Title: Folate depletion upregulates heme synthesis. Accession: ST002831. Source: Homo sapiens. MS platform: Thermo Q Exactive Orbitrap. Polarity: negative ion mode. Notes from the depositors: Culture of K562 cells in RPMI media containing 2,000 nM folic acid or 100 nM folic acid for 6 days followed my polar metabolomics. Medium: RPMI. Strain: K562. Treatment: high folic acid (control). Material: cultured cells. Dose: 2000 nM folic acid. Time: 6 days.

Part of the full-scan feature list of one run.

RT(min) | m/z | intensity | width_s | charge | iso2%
5.77 | 89.024 | 1.0e7 | 11 | - | -
5.77 | 167.994 | 1.1e6 | 41 | 1 | -
5.88 | 130.087 | 2.3e7 | 17 | - | -
5.95 | 243.014 | 9.0e5 | 26 | 1 | -
6.17 | 229.083 | 1.3e6 | 20 | 1 | -
6.21 | 203.082 | 2.5e6 | 20 | 1 | -
6.21 | 148.044 | 1.4e6 | 17 | 1 | 5
6.52 | 384.057 | 2.1e6 | 10 | 1 | 3
6.57 | 128.035 | 1.9e7 | 9 | 1 | 1
6.57 | 269.078 | 1.3e7 | 11 | 1 | 1
6.57 | 186.041 | 2.3e6 | 11 | - | -
6.59 | 327.036 | 1.5e8 | 10 | 1 | 2
6.60 | 157.014 | 4.5e7 | 11 | 1 | 1
6.60 | 146.046 | 4.1e6 | 11 | 1 | -
6.60 | 207.051 | 3.7e6 | 19 | 1 | 5
6.60 | 163.014 | 3.1e6 | 9 | 2 | -
6.60 | 203.019 | 9.5e5 | 11 | - | -
6.60 | 164.056 | 8.8e5 | 9 | - | -
6.62 | 337.044 | 8.5e5 | 9 | 1 | -
6.64 | 139.999 | 3.1e6 | 11 | - | -
6.64 | 89.024 | 1.7e6 | 9 | - | -
6.68 | 187.025 | 4.7e8 | 11 | 1 | 1
6.68 | 154.998 | 8.9e7 | 11 | 1 | 1
6.68 | 169.014 | 4.5e7 | 11 | 1 | 1
6.68 | 127.004 | 3.6e7 | 11 | 1 | 1
6.68 | 124.988 | 1.0e7 | 13 | 1 | -
6.68 | 111.009 | 6.4e6 | 11 | 1 | -
6.68 | 186.017 | 3.8e6 | 15 | - | -
6.68 | 159.030 | 3.5e6 | 13 | 1 | -
6.68 | 397.039 | 2.7e6 | 10 | 1 | 2
6.68 | 94.980 | 2.6e6 | 11 | - | -
6.68 | 83.014 | 2.5e6 | 9 | - | -
6.68 | 141.019 | 1.8e6 | 13 | 1 | -
6.68 | 148.985 | 1.4e6 | 13 | - | -
6.68 | 243.014 | 1.3e6 | 7 | - | -
6.68 | 185.009 | 1.1e6 | 13 | 1 | -
6.70 | 375.057 | 6.7e6 | 10 | 1 | 4
6.70 | 355.031 | 2.5e6 | 10 | 1 | 7
6.71 | 89.024 | 5.7e6 | 9 | - | -
6.71 | 187.017 | 2.6e6 | 11 | - | -
6.71 | 185.022 | 1.7e6 | 11 | - | -
6.71 | 143.035 | 1.1e6 | 13 | - | -
6.71 | 184.025 | 1.0e6 | 15 | - | -
6.71 | 125.996 | 9.9e5 | 13 | - | -
6.71 | 187.037 | 8.8e5 | 11 | - | -
6.73 | 415.052 | 1.7e6 | 12 | 1 | -
6.75 | 223.025 | 1.8e6 | 46 | 1 | -
6.75 | 354.047 | 1.6e6 | 13 | 1 | 1
6.78 | 75.009 | 4.4e6 | 6 | - | -
6.78 | 200.020 | 2.9e6 | 13 | 1 | -
6.78 | 99.009 | 8.4e5 | 15 | - | -
6.86 | 290.034 | 2.0e6 | 13 | 1 | 5
6.89 | 159.011 | 1.3e7 | 9 | 1 | 33
6.89 | 158.014 | 3.3e6 | 9 | 1 | 19
6.89 | 132.030 | 1.4e6 | 13 | - | -
6.93 | 243.051 | 8.0e6 | 13 | 1 | 2
6.93 | 112.051 | 1.7e6 | 13 | 1 | -
6.93 | 287.041 | 8.2e5 | 15 | 1 | -
7.00 | 116.072 | 5.2e6 | 13 | 1 | -
7.00 | 228.999 | 9.0e5 | 23 | 1 | -
7.04 | 357.046 | 1.2e6 | 14 | 1 | 3
7.04 | 212.020 | 1.0e6 | 24 | 1 | -
7.07 | 191.020 | 3.1e6 | 20 | 1 | 1
7.07 | 129.019 | 2.7e6 | 17 | 1 | -
7.15 | 94.981 | 3.0e6 | 82 | - | -
7.15 | 233.030 | 1.2e6 | 16 | 1 | -
7.22 | 160.025 | 9.5e5 | 15 | - | -
7.26 | 277.056 | 1.8e6 | 13 | 1 | 3
7.27 | 259.093 | 1.8e6 | 12 | 1 | -
7.29 | 114.056 | 1.9e7 | 13 | 1 | -
7.29 | 285.073 | 2.6e6 | 10 | 1 | 2
7.29 | 105.019 | 2.1e6 | 9 | - | -
7.29 | 290.052 | 1.1e6 | 11 | 1 | 2
7.35 | 237.061 | 2.4e6 | 12 | 1 | 2
7.36 | 245.078 | 1.4e6 | 13 | 1 | 3
7.44 | 105.019 | 2.7e8 | 9 | - | -
7.47 | 218.035 | 2.2e7 | 22 | - | -
7.47 | 180.067 | 8.4e6 | 15 | 1 | -
7.47 | 253.002 | 6.0e6 | 15 | 1 | 4
7.51 | 219.032 | 8.8e7 | 22 | 1 | 2
7.51 | 106.022 | 1.0e7 | 15 | - | -
7.51 | 105.023 | 2.2e6 | 13 | 1 | -
7.51 | 105.016 | 2.0e6 | 11 | - | -
7.51 | 105.023 | 1.8e6 | 13 | 1 | -
7.54 | 105.019 | 3.0e8 | 11 | 1 | 1
7.54 | 306.076 | 2.1e6 | 13 | - | -
7.54 | 341.018 | 1.7e6 | 12 | 1 | 4
7.62 | 240.015 | 2.2e6 | 17 | - | -
7.65 | 269.030 | 1.1e6 | 15 | 1 | 4
7.69 | 157.014 | 1.0e6 | 22 | 1 | -
7.69 | 208.993 | 8.5e5 | 32 | - | -
7.72 | 124.988 | 1.9e6 | 26 | - | -
7.76 | 146.046 | 3.0e6 | 13 | 1 | -
7.76 | 127.004 | 2.1e6 | 9 | 1 | -
7.76 | 197.009 | 1.9e6 | 20 | 1 | -
7.76 | 233.030 | 1.6e6 | 14 | 1 | 2
7.80 | 142.014 | 1.9e6 | 20 | - | -
7.80 | 170.993 | 1.8e6 | 17 | 1 | -
7.83 | 190.036 | 3.2e6 | 28 | 1 | -
7.83 | 88.004 | 2.6e6 | 7 | - | -
7.83 | 403.556 | 9.0e5 | 13 | 1 | -
7.87 | 130.014 | 3.7e6 | 28 | 1 | -
7.94 | 87.020 | 4.6e6 | 7 | - | -
7.94 | 136.033 | 1.6e6 | 9 | - | -
7.94 | 259.046 | 8.9e5 | 13 | 1 | -
7.96 | 287.052 | 2.7e6 | 14 | - | -
7.96 | 323.079 | 1.1e6 | 14 | 1 | 1
7.98 | 88.004 | 6.2e6 | 15 | 1 | 1
7.98 | 249.042 | 5.8e6 | 18 | 1 | 2
7.98 | 248.046 | 1.5e6 | 17 | - | -
7.98 | 111.020 | 1.1e6 | 15 | - | -
8.03 | 297.025 | 1.5e6 | 16 | 1 | 2
8.05 | 136.033 | 3.1e6 | 9 | - | -
8.05 | 350.073 | 2.4e6 | 17 | 1 | 3
8.05 | 298.057 | 1.3e6 | 11 | 1 | -
8.09 | 164.039 | 1.0e6 | 11 | - | -
8.12 | 201.052 | 8.6e6 | 13 | 1 | 1
8.16 | 309.063 | 9.6e5 | 13 | 1 | -
8.19 | 157.012 | 1.0e6 | 19 | - | -
8.23 | 165.040 | 9.4e6 | 15 | - | -
8.23 | 134.987 | 3.7e6 | 9 | - | -
8.23 | 135.011 | 2.3e6 | 11 | - | -
8.25 | 245.043 | 4.3e6 | 11 | 1 | -
8.26 | 135.035 | 1.5e7 | 13 | - | -
8.26 | 271.067 | 1.3e7 | 11 | 1 | 4
8.26 | 135.025 | 1.1e7 | 13 | - | -
8.26 | 117.019 | 8.4e6 | 13 | - | -
8.26 | 135.071 | 3.6e6 | 15 | - | -
8.26 | 135.021 | 3.1e6 | 13 | - | -
8.26 | 445.051 | 9.9e5 | 13 | - | -
8.30 | 135.030 | 2.2e9 | 13 | 1 | 1
8.30 | 279.053 | 3.0e8 | 23 | 1 | 2
8.30 | 136.033 | 1.1e8 | 13 | 1 | -
8.30 | 278.056 | 7.6e7 | 23 | - | -
8.30 | 313.023 | 3.3e7 | 12 | 1 | 3
8.30 | 295.012 | 2.1e7 | 8 | 1 | 3
8.30 | 431.050 | 2.0e7 | 8 | 1 | 4
8.30 | 293.049 | 1.1e7 | 14 | 1 | 1
8.30 | 89.024 | 7.3e6 | 13 | - | -
8.30 | 71.014 | 2.2e6 | 11 | - | -
8.30 | 391.001 | 1.9e6 | 15 | 1 | -
8.30 | 169.014 | 1.2e6 | 26 | - | -
8.30 | 429.073 | 9.0e5 | 12 | 1 | -
8.34 | 135.041 | 1.6e6 | 9 | - | -
8.37 | 279.040 | 1.4e6 | 13 | - | -
8.41 | 192.988 | 1.0e6 | 11 | - | -
8.41 | 279.066 | 8.5e5 | 27 | - | -
8.48 | 202.036 | 3.5e6 | 19 | - | -
8.48 | 329.063 | 1.3e6 | 14 | 1 | -
8.48 | 356.026 | 1.3e6 | 15 | - | -
8.51 | 386.050 | 2.4e6 | 15 | - | -
8.55 | 129.019 | 2.3e7 | 11 | 1 | 1
8.55 | 191.020 | 1.1e7 | 11 | 1 | -
8.55 | 190.036 | 2.4e6 | 13 | - | -
8.55 | 239.003 | 2.2e6 | 11 | - | -
8.55 | 85.029 | 1.2e6 | 11 | - | -
8.55 | 92.928 | 1.2e6 | 13 | - | -
8.55 | 98.967 | 1.1e6 | 19 | - | -
8.55 | 99.009 | 9.1e5 | 13 | - | -
8.55 | 94.925 | 8.7e5 | 13 | - | -
8.55 | 147.030 | 8.3e5 | 13 | - | -
8.59 | 215.033 | 2.0e7 | 11 | 1 | 33
8.59 | 96.970 | 2.5e6 | 19 | - | -
8.59 | 273.073 | 2.4e6 | 10 | 1 | -
8.59 | 275.041 | 1.8e6 | 14 | 1 | 13
8.59 | 143.010 | 1.5e6 | 9 | - | -
8.59 | 383.047 | 9.3e5 | 9 | 1 | -
8.62 | 335.043 | 9.0e6 | 11 | 1 | 3
8.62 | 334.046 | 2.4e6 | 11 | - | -
8.62 | 350.073 | 2.0e6 | 20 | - | -
8.62 | 223.025 | 1.7e6 | 14 | 1 | -
8.62 | 308.099 | 1.0e6 | 13 | 1 | -
8.62 | 237.061 | 1.0e6 | 14 | 1 | -
8.66 | 249.042 | 1.4e6 | 15 | 1 | -
8.68 | 486.110 | 9.5e5 | 11 | 1 | -
8.69 | 378.098 | 1.1e6 | 14 | 1 | -
8.73 | 153.019 | 2.4e6 | 28 | 1 | -
8.76 | 292.072 | 4.1e6 | 13 | 1 | 32
8.76 | 118.051 | 2.5e6 | 13 | 1 | -
8.78 | 242.080 | 4.5e6 | 14 | 1 | -
8.78 | 392.133 | 1.3e6 | 12 | 1 | 3
8.80 | 154.062 | 4.3e6 | 15 | 1 | -
8.82 | 318.096 | 1.5e7 | 12 | 1 | 2
8.82 | 428.109 | 1.3e6 | 10 | 1 | 5
8.82 | 226.048 | 1.1e6 | 13 | 1 | -
8.84 | 171.006 | 3.0e7 | 13 | 1 | 1
8.84 | 256.095 | 7.1e6 | 12 | 1 | 1
8.84 | 197.022 | 5.9e6 | 13 | 1 | -
8.84 | 215.020 | 1.5e6 | 15 | 1 | -
8.84 | 273.073 | 1.4e6 | 12 | 1 | -
8.87 | 165.040 | 1.6e7 | 15 | 1 | -
8.87 | 309.063 | 9.8e6 | 11 | 1 | 2
8.87 | 130.051 | 7.1e6 | 13 | 1 | -
8.87 | 94.981 | 2.8e6 | 24 | - | -
8.87 | 308.067 | 2.6e6 | 11 | - | -
8.87 | 442.123 | 8.3e5 | 10 | 1 | 2
8.89 | 339.074 | 2.8e6 | 10 | 1 | 2
8.91 | 113.036 | 3.9e6 | 15 | 1 | 3
8.91 | 185.020 | 3.5e6 | 15 | 1 | -
8.91 | 353.090 | 3.0e6 | 12 | 1 | 3
